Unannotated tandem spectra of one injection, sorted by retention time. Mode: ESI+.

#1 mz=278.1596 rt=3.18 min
{97.1269, 12}  {109.0479, 3}  {115.1168, 35}  {125.1149, 20}
{135.1756, 4}  {143.0966, 28}  {149.1860, 5}  {164.2077, 5}
{165.1380, 9}  {169.0724, 16}  {181.2182, 3}  {183.2113, 4}
{187.0573, 11}  {201.1844, 7}  {204.0791, 60}  {205.9220, 4}
{207.1676, 3}  {215.1660, 42}  {218.2307, 5}  {222.2065, 3}
{227.2120, 5}  {236.0334, 3}  {242.2691, 14}  {243.1067, 87}
{250.2758, 10}  {260.1885, 100}  {261.2311, 54}  {263.2314, 4}

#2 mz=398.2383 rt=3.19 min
{97.1263, 9}  {99.1083, 8}  {101.0734, 4}  {111.0488, 9}
{123.0850, 8}  {137.0277, 4}  {141.1630, 3}  {153.1535, 4}
{171.2086, 4}  {185.1286, 4}  {212.2105, 9}  {213.0992, 3}
{226.2217, 6}  {228.1244, 6}  {268.2462, 4}  {295.2557, 13}
{329.2359, 26}  {335.2959, 9}  {338.2330, 6}  {340.2772, 4}
{352.1661, 5}  {353.2490, 29}  {355.1047, 5}  {362.3366, 13}
{363.1383, 74}  {380.1651, 100}  {381.1964, 68}  {390.3105, 16}

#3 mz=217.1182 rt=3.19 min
{96.0806, 11}  {98.0598, 74}  {99.0440, 7}  {111.0678, 20}
{112.0758, 4}  {113.0829, 5}  {123.0805, 22}  {138.0914, 96}
{147.0808, 7}  {153.1155, 4}  {154.1226, 13}  {155.0703, 17}
{155.1063, 5}  {156.1014, 8}  {157.1017, 5}  {159.1169, 8}
{170.1176, 6}  {171.1173, 6}  {172.0969, 58}  {173.0816, 8}
{175.1113, 11}  {175.1477, 5}  {187.1215, 5}  {189.0545, 5}
{189.0919, 11}  {189.1272, 9}  {199.1109, 8}  {217.1212, 100}

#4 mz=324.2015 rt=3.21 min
{99.1169, 4}  {111.1526, 5}  {123.1376, 4}  {131.1380, 3}
{141.1752, 3}  {165.1254, 3}  {181.1343, 3}  {195.1234, 3}
{196.0444, 4}  {198.1660, 3}  {210.2164, 3}  {240.2095, 4}
{255.2152, 3}  {261.2608, 3}  {263.2507, 3}  {265.2923, 3}
{266.1893, 9}  {278.3309, 12}  {279.2335, 18}  {282.2620, 5}
{283.2262, 3}  {288.2276, 8}  {289.2323, 29}  {292.2341, 4}
{294.2580, 3}  {306.2227, 100}  {307.2325, 29}  {316.2105, 28}

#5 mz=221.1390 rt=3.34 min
{109.1058, 5}  {111.0810, 3}  {113.0716, 4}  {119.1143, 2}
{123.0794, 7}  {125.0930, 7}  {133.0786, 8}  {135.0958, 3}
{137.1071, 4}  {147.1328, 4}  {149.1291, 4}  {151.1328, 6}
{159.1303, 3}  {161.1347, 21}  {163.1655, 17}  {165.1050, 5}
{175.1486, 18}  {177.1581, 5}  {179.1325, 17}  {185.1432, 3}
{189.2127, 2}  {193.1457, 8}  {203.1305, 100}

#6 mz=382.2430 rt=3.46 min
{97.0395, 7}  {115.1148, 4}  {119.0733, 5}  {123.1309, 8}
{140.9786, 9}  {151.1548, 4}  {177.1320, 4}  {208.1463, 5}
{214.1684, 4}  {237.9478, 4}  {241.2567, 5}  {242.2173, 5}
{263.1446, 4}  {294.2628, 4}  {308.1554, 4}  {309.1822, 4}
{310.2443, 4}  {319.2635, 5}  {322.3060, 9}  {336.3749, 4}
{337.2220, 4}  {338.2818, 5}  {346.3460, 13}  {347.2763, 10}
{350.2627, 12}  {364.2552, 100}  {365.2029, 49}  {373.7293, 5}

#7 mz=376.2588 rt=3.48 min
{293.2380, 69}  {293.8590, 5}  {302.1522, 11}  {358.3748, 100}
{359.1384, 68}

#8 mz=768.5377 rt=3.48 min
{292.2984, 2}  {293.1796, 2}  {376.2437, 13}  {392.2508, 7}
{393.3264, 16}  {541.6282, 2}  {619.5905, 3}  {707.6876, 2}
{715.6318, 2}  {730.4226, 2}  {733.6030, 4}  {737.4806, 3}
{750.4190, 10}  {751.5556, 100}

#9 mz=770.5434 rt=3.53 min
{294.2622, 4}  {323.3049, 5}  {338.7695, 7}  {342.1886, 4}
{376.4278, 8}  {389.4531, 5}  {393.3376, 7}  {394.3415, 21}
{395.3296, 11}  {430.2461, 5}  {435.1558, 4}  {477.3965, 5}
{507.4940, 5}  {559.9645, 11}  {575.3054, 5}  {664.9970, 5}
{671.5222, 5}  {681.6034, 4}  {710.9815, 4}  {732.2108, 8}
{734.5901, 5}  {735.4853, 19}  {736.6367, 7}  {738.6539, 5}
{739.7758, 6}  {741.1135, 8}  {752.5596, 22}  {753.5823, 100}

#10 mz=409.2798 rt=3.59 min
{123.1428, 5}  {137.1410, 3}  {179.2236, 2}  {209.2388, 3}
{210.2385, 3}  {235.1397, 2}  {249.2336, 2}  {292.1754, 15}
{293.2441, 24}  {307.2770, 3}  {308.2588, 5}  {309.3138, 11}
{327.2234, 2}  {333.2972, 7}  {336.3345, 3}  {349.3257, 4}
{351.3580, 3}  {361.3618, 4}  {362.4299, 2}  {363.3554, 4}
{373.4023, 6}  {374.3492, 3}  {377.3798, 3}  {379.3809, 2}
{390.4698, 5}  {391.3271, 63}  {392.2839, 100}

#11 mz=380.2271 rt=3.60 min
{123.1049, 8}  {169.2025, 6}  {178.1704, 3}  {211.1251, 3}
{226.2423, 4}  {266.2782, 4}  {278.1960, 6}  {279.1887, 3}
{293.2180, 3}  {294.2674, 5}  {296.2091, 26}  {306.2082, 5}
{320.2857, 4}  {321.3739, 3}  {322.2851, 5}  {334.3716, 6}
{335.3309, 5}  {336.3117, 5}  {344.3283, 10}  {345.2375, 10}
{346.2232, 3}  {348.3228, 10}  {350.4213, 4}  {352.2443, 4}
{361.4178, 4}  {362.2625, 100}  {363.2178, 36}  {365.2997, 4}

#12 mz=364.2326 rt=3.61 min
{99.1338, 4}  {101.1305, 3}  {113.1262, 3}  {123.0705, 7}
{250.3051, 3}  {263.2225, 2}  {280.1987, 4}  {287.2167, 2}
{290.2586, 3}  {292.0862, 9}  {301.1617, 3}  {304.2051, 7}
{306.2053, 3}  {308.2477, 12}  {318.2318, 5}  {328.3033, 5}
{329.2214, 7}  {330.3253, 2}  {332.2220, 5}  {336.2510, 3}
{346.2534, 100}  {347.1832, 22}

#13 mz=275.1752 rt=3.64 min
{135.0619, 4}  {137.0946, 3}  {149.0937, 13}  {151.0528, 4}
{153.0550, 15}  {161.0901, 6}  {165.1261, 3}  {171.0990, 4}
{175.2007, 6}  {177.1586, 5}  {189.1853, 7}  {191.1912, 5}
{201.1819, 7}  {203.2592, 6}  {205.2068, 4}  {215.2213, 15}
{217.0725, 17}  {219.1048, 96}  {229.2263, 20}  {231.1548, 12}
{233.0994, 15}  {237.1477, 3}  {239.1273, 8}  {240.0704, 19}
{243.1366, 7}  {247.1862, 19}  {257.1293, 100}  {258.1154, 77}

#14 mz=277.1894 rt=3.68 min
{109.1011, 2}  {123.0806, 1}  {135.0804, 1}  {137.0963, 1}
{149.0236, 1}  {149.0599, 4}  {165.0549, 4}  {193.1229, 1}
{203.0702, 1}  {203.1060, 1}  {217.0867, 1}  {217.1587, 1}
{219.1376, 1}  {221.1174, 31}  {221.1507, 1}  {231.1390, 1}
{235.1700, 1}  {249.1459, 2}  {259.1327, 2}  {259.1680, 2}
{259.2051, 1}  {277.1924, 100}

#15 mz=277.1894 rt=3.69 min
{109.1063, 3}  {123.1266, 3}  {137.1024, 6}  {149.1562, 12}
{151.1508, 2}  {155.0894, 4}  {161.1433, 4}  {165.0955, 6}
{177.1767, 4}  {179.1461, 3}  {181.1690, 4}  {189.2325, 4}
{193.2267, 4}  {201.1714, 4}  {203.0839, 12}  {205.1217, 5}
{207.1832, 3}  {217.1546, 7}  {219.1935, 8}  {221.1343, 100}
{231.2719, 8}  {241.2665, 6}  {249.2169, 10}  {259.1990, 94}
{260.1872, 5}

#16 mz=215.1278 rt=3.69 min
{74.0524, 44}  {97.1059, 100}  {101.1233, 10}  {109.1426, 10}
{113.1397, 6}  {116.0788, 10}  {123.0831, 53}  {125.1573, 4}
{127.1656, 10}  {131.1481, 5}  {137.1486, 8}  {138.1455, 30}
{139.1749, 5}  {140.0967, 9}  {141.1267, 8}  {155.1462, 15}
{157.0940, 12}  {158.0777, 9}  {159.2009, 15}  {169.1597, 16}
{171.0548, 5}  {173.1707, 13}  {180.1888, 8}  {181.1764, 15}
{182.2189, 8}  {185.2144, 6}  {187.1749, 48}  {197.2163, 88}

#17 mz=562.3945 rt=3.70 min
{154.1746, 4}  {171.1606, 100}  {187.1369, 77}  {376.2622, 83}
{392.2230, 6}  {544.4204, 6}  {545.3328, 13}  {553.7870, 3}

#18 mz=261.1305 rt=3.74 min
{123.1394, 7}  {135.0562, 3}  {139.0555, 13}  {147.1399, 4}
{149.1399, 11}  {151.0595, 4}  {155.0323, 5}  {161.0769, 4}
{175.1853, 7}  {177.1822, 5}  {185.2155, 9}  {187.1080, 9}
{189.0707, 5}  {191.0804, 5}  {198.1295, 7}  {201.1373, 14}
{203.1836, 19}  {205.1017, 13}  {215.1717, 36}  {217.1698, 11}
{219.0505, 18}  {225.1747, 11}  {226.1587, 5}  {229.2080, 5}
{233.1267, 27}  {242.1936, 4}  {243.1493, 100}  {244.1277, 9}

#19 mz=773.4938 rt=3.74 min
{171.1380, 5}  {398.2414, 100}  {399.2448, 53}

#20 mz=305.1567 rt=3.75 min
{123.1389, 4}  {135.0206, 2}  {137.1378, 3}  {149.0702, 4}
{173.1217, 2}  {183.0927, 3}  {203.1087, 2}  {217.1626, 5}
{219.1666, 2}  {227.1187, 4}  {229.1154, 3}  {231.2609, 3}
{233.1374, 5}  {243.2032, 3}  {245.0462, 9}  {247.1554, 6}
{249.1414, 2}  {259.2391, 12}  {261.2462, 3}  {263.1651, 3}
{269.1546, 11}  {270.1263, 2}  {271.2248, 3}  {277.1847, 6}
{286.2892, 2}  {287.1708, 100}  {288.1997, 6}

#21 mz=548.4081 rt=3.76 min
{133.0855, 3}  {171.1492, 100}  {172.1528, 68}  {173.1280, 3}
{173.1570, 13}  {376.2596, 4}  {377.2632, 8}

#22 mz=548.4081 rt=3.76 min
{155.1196, 2}  {171.1804, 100}  {172.1290, 71}  {173.1349, 42}
{376.2839, 10}  {377.2812, 14}  {466.3537, 2}  {488.4135, 3}
{529.7497, 2}  {530.3962, 6}  {531.3700, 24}

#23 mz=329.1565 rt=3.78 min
{95.1257, 3}  {123.0390, 10}  {125.0859, 2}  {137.0483, 26}
{138.1118, 4}  {139.0758, 13}  {165.1470, 4}  {175.1411, 2}
{181.0957, 14}  {183.0848, 23}  {195.0961, 15}  {197.1080, 57}
{211.2101, 5}  {237.1195, 5}  {239.1073, 5}  {241.0518, 3}
{246.9857, 11}  {251.0607, 6}  {253.0789, 18}  {255.0959, 100}
{269.2375, 16}  {271.2600, 4}  {311.2106, 10}

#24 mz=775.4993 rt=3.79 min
{398.2417, 61}  {399.2450, 100}  {400.2480, 57}

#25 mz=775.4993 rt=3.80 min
{398.3382, 61}  {399.2993, 100}  {400.2307, 60}

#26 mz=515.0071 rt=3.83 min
{104.9922, 32}  {186.9956, 100}  {268.9987, 46}

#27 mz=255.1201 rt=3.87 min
{113.0869, 3}  {123.0170, 57}  {137.0425, 36}  {138.1465, 13}
{139.0515, 4}  {140.1402, 5}  {153.1642, 3}  {155.1226, 2}
{167.1380, 5}  {173.0070, 10}  {179.2296, 2}  {181.0463, 100}
{183.1021, 4}  {186.9866, 19}  {195.1130, 35}  {197.1134, 12}
{198.1210, 3}  {199.1035, 3}  {209.2301, 4}  {219.1451, 6}
{223.1118, 7}  {227.1679, 2}  {237.1152, 45}  {238.2532, 3}

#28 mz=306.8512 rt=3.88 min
{164.9206, 100}  {306.8519, 28}

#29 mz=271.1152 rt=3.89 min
{74.0737, 3}  {112.9992, 7}  {123.0726, 13}  {125.0562, 13}
{137.0425, 23}  {138.0939, 12}  {139.0351, 36}  {155.1385, 3}
{156.1709, 7}  {164.9622, 3}  {169.1656, 4}  {171.1892, 4}
{181.0971, 15}  {183.0112, 20}  {187.0787, 9}  {187.9841, 3}
{189.0569, 19}  {195.2180, 3}  {197.0524, 100}  {198.1865, 3}
{211.1730, 13}  {213.0999, 5}  {225.1393, 8}  {235.1819, 4}
{239.0995, 10}  {243.2004, 4}  {253.1656, 34}  {254.2679, 8}

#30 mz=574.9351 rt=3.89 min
{123.0416, 3}  {123.1167, 3}  {126.0911, 3}  {164.9206, 30}
{181.0838, 2}  {182.1542, 2}  {195.0992, 2}  {198.1855, 7}
{199.1804, 53}  {246.9238, 100}  {253.1417, 2}  {255.1215, 2}
{306.8529, 2}  {328.9267, 33}

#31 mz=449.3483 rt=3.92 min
{164.9206, 6}  {306.8518, 30}  {376.2598, 100}  {449.3502, 30}

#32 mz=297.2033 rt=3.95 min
{165.0659, 4}  {179.1587, 6}  {181.0657, 4}  {183.1197, 2}
{195.1118, 15}  {196.1223, 9}  {209.2112, 2}  {223.1158, 3}
{227.0853, 100}  {233.2423, 2}  {237.1147, 3}  {239.1147, 3}
{251.2152, 2}  {253.1774, 3}  {261.2361, 2}  {265.2101, 4}
{279.1967, 21}

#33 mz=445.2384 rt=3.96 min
{123.1008, 8}  {137.0670, 12}  {139.1620, 5}  {181.0938, 21}
{183.1003, 6}  {195.0833, 62}  {197.1582, 12}  {237.1912, 16}
{239.1669, 11}  {253.1492, 48}  {255.1547, 28}  {269.2058, 6}
{287.2292, 6}  {297.2462, 7}  {311.1635, 33}  {313.1965, 62}
{315.2007, 6}  {327.2057, 7}  {329.3124, 13}  {333.1656, 11}
{363.2250, 6}  {371.2350, 100}  {385.3107, 58}  {387.2946, 7}
{413.2970, 11}  {427.3120, 24}  {429.2764, 15}  {436.7456, 15}

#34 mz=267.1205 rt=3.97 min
{113.0788, 5}  {119.0321, 5}  {121.0806, 11}  {123.1448, 10}
{125.1287, 5}  {133.1117, 5}  {139.1595, 5}  {140.1305, 4}
{151.1668, 9}  {153.1795, 18}  {163.2057, 4}  {169.0185, 14}
{179.1151, 19}  {185.0587, 8}  {193.0518, 30}  {195.1045, 4}
{197.0889, 62}  {203.2269, 5}  {207.1496, 11}  {209.0772, 36}
{211.2020, 6}  {221.2230, 16}  {223.0892, 4}  {225.0800, 8}
{231.2555, 12}  {235.1160, 4}  {249.1632, 100}  {250.1686, 5}

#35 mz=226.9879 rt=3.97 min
{62.9205, 3}  {109.1344, 4}  {113.1243, 2}  {121.1009, 4}
{127.0488, 6}  {138.1758, 3}  {139.0596, 7}  {141.1073, 7}
{145.0035, 30}  {149.0401, 3}  {157.1421, 2}  {163.1184, 7}
{165.2149, 12}  {167.1971, 9}  {169.0786, 66}  {181.2112, 19}
{185.1097, 5}  {191.1702, 22}  {194.1692, 2}  {195.1162, 11}
{198.2454, 2}  {199.2514, 6}  {208.1855, 42}  {209.1509, 100}
{210.2320, 9}

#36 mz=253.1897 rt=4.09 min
{113.1395, 3}  {137.0776, 3}  {140.1303, 8}  {141.1001, 2}
{147.0943, 3}  {149.1707, 3}  {153.1777, 4}  {165.1054, 4}
{175.1781, 2}  {177.1865, 6}  {179.1586, 7}  {180.1961, 6}
{181.0732, 3}  {183.1393, 17}  {189.2061, 3}  {193.1403, 9}
{194.1155, 4}  {195.2065, 16}  {197.1658, 13}  {207.2428, 7}
{209.2325, 4}  {211.1526, 6}  {217.1548, 11}  {221.1805, 10}
{223.2421, 2}  {225.1914, 4}  {235.1763, 100}  {236.1849, 11}

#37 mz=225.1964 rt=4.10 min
{105.0766, 2}  {111.1346, 3}  {113.0934, 3}  {115.0816, 3}
{123.1219, 11}  {125.1220, 2}  {135.1340, 3}  {137.1563, 8}
{140.1814, 14}  {141.1007, 2}  {147.1728, 2}  {149.1505, 4}
{151.0960, 7}  {152.0801, 3}  {165.0837, 14}  {165.8320, 2}
{167.0439, 8}  {169.2088, 8}  {179.1427, 20}  {181.1166, 5}
{183.1444, 4}  {193.2027, 7}  {197.2227, 7}  {207.1588, 100}
{208.1980, 32}

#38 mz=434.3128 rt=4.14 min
{133.0540, 5}  {209.0482, 5}  {225.1060, 5}  {251.2085, 6}
{299.0872, 5}  {306.3177, 6}  {314.0819, 11}  {321.0135, 10}
{322.8629, 26}  {334.7067, 8}  {336.0580, 6}  {352.1335, 5}
{353.1069, 7}  {362.2799, 5}  {370.2485, 5}  {375.3669, 9}
{376.2896, 100}  {377.4354, 10}  {378.7042, 6}  {380.8043, 6}
{388.2993, 10}  {389.3304, 48}  {392.4500, 6}  {399.4079, 5}
{406.3844, 6}  {416.2081, 53}  {417.3545, 45}  {418.3130, 6}

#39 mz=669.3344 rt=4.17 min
{277.2571, 7}  {295.2451, 100}  {339.9682, 28}  {340.8557, 2}
{554.4432, 2}  {557.3958, 2}  {634.1758, 2}  {649.5545, 2}
{651.6733, 20}  {652.3184, 85}

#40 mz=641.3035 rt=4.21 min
{267.2542, 69}  {267.9635, 3}  {340.0753, 26}  {341.3475, 2}
{368.2726, 5}  {544.2733, 3}  {578.5300, 5}  {584.0872, 2}
{609.1084, 2}  {609.8577, 3}  {611.5118, 4}  {622.1554, 2}
{623.4099, 25}  {624.3839, 100}  {632.9919, 3}

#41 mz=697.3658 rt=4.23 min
{209.2447, 3}  {223.2594, 4}  {305.3615, 18}  {323.3286, 94}
{340.0628, 25}  {597.5319, 2}  {678.3608, 4}  {679.7750, 18}
{680.5190, 100}

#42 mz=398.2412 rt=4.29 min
{138.0715, 9}  {139.1502, 10}  {160.1556, 16}  {241.1562, 8}
{255.1157, 11}  {266.8415, 11}  {268.3188, 11}  {269.2664, 9}
{270.2352, 9}  {284.2812, 11}  {310.0674, 8}  {320.2171, 7}
{324.1856, 8}  {338.2709, 48}  {339.2802, 8}  {340.3523, 66}
{341.3467, 21}  {352.2794, 13}  {354.3225, 7}  {355.3721, 8}
{362.1866, 8}  {363.3075, 16}  {366.2699, 18}  {369.0055, 12}
{380.3150, 100}  {381.2389, 76}  {389.6981, 72}  {390.3058, 51}

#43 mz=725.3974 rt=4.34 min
{333.3566, 11}  {339.9698, 10}  {351.4110, 54}  {627.3933, 2}
{636.7354, 2}  {680.3432, 5}  {682.2407, 3}  {686.0721, 2}
{699.1827, 2}  {707.7468, 31}  {708.4900, 100}  {713.6754, 2}
{716.3537, 11}  {717.0221, 5}

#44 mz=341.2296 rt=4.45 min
{195.0490, 39}  {271.1245, 100}  {277.1662, 11}  {309.1737, 5}
{323.2082, 3}

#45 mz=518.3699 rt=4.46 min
{142.1413, 15}  {143.0721, 100}  {387.2350, 3}  {500.3511, 3}
{501.3343, 16}  {509.8350, 9}

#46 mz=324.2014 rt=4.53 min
{123.1119, 6}  {138.0794, 19}  {140.1784, 13}  {152.0996, 19}
{165.1486, 6}  {193.2132, 6}  {209.1980, 11}  {210.2466, 9}
{211.1551, 17}  {240.2158, 8}  {251.2064, 8}  {253.2186, 7}
{254.1971, 7}  {255.1508, 44}  {264.3288, 6}  {265.2511, 10}
{266.2590, 14}  {267.1674, 20}  {268.1650, 6}  {278.1923, 9}
{279.1930, 7}  {280.1323, 8}  {288.2912, 10}  {289.2182, 24}
{292.2284, 9}  {306.2237, 100}  {307.2429, 45}  {316.2741, 12}

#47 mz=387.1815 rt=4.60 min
{97.0786, 4}  {105.0890, 100}  {109.0250, 3}  {119.0700, 8}
{123.1374, 4}  {127.0158, 18}  {137.0644, 7}  {145.1383, 4}
{181.0675, 8}  {183.0845, 13}  {187.1381, 4}  {195.1273, 17}
{197.1763, 5}  {203.2271, 2}  {233.0869, 7}  {245.0968, 4}
{253.1765, 3}  {255.1583, 35}  {263.1047, 14}  {265.0924, 11}
{281.1138, 45}  {313.1930, 20}  {327.2528, 7}  {329.2878, 2}
{331.1969, 63}  {357.1634, 2}  {369.2358, 10}  {370.2463, 3}

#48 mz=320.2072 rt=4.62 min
{97.0469, 8}  {99.1281, 5}  {113.0680, 18}  {123.0705, 13}
{125.1368, 4}  {127.1329, 13}  {139.0680, 12}  {155.1262, 4}
{157.0421, 6}  {167.1241, 6}  {169.1997, 4}  {185.1302, 23}
{195.1548, 5}  {226.2327, 3}  {227.1299, 13}  {235.1964, 10}
{245.0852, 18}  {246.1932, 4}  {249.2512, 4}  {263.2654, 3}
{267.2338, 5}  {274.2526, 4}  {275.2195, 3}  {284.3340, 7}
{285.1312, 47}  {288.2068, 3}  {302.1312, 58}  {303.1346, 100}

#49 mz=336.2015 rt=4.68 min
{115.1196, 13}  {123.1194, 21}  {141.1322, 6}  {143.0845, 4}
{169.1888, 7}  {173.1768, 9}  {178.2167, 5}  {197.2300, 5}
{201.1578, 3}  {205.2389, 4}  {251.2483, 9}  {252.2782, 21}
{261.2884, 5}  {266.2419, 4}  {273.2396, 5}  {276.2577, 6}
{277.3469, 5}  {278.2676, 7}  {279.1681, 6}  {282.9747, 3}
{290.3397, 6}  {291.2371, 20}  {300.3582, 4}  {301.2097, 21}
{304.2015, 10}  {308.2984, 7}  {318.1850, 100}  {319.1672, 61}

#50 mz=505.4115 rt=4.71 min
{130.0833, 100}  {187.0844, 2}  {376.2529, 96}  {433.1866, 6}
{445.1721, 3}  {462.1414, 5}  {475.1742, 21}  {476.1632, 11}
{487.3388, 3}  {488.2449, 12}

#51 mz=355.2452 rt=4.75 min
{165.0739, 6}  {195.0968, 56}  {209.0310, 5}  {223.1612, 2}
{241.1557, 100}  {241.8458, 3}  {247.1421, 2}  {277.1848, 16}
{285.1371, 83}  {309.2208, 4}  {323.3239, 3}  {337.2683, 7}

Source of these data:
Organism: Homo sapiens
Acquired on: LTQ Orbitrap Velos
Material: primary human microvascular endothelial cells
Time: 36 h
Extract: MPLEx chloroform phase (lipids)
Method: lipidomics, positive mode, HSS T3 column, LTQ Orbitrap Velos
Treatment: icMERS-CoV infection
Study: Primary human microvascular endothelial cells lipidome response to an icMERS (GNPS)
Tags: omics, lipidomics, MERS-CoV
Accession: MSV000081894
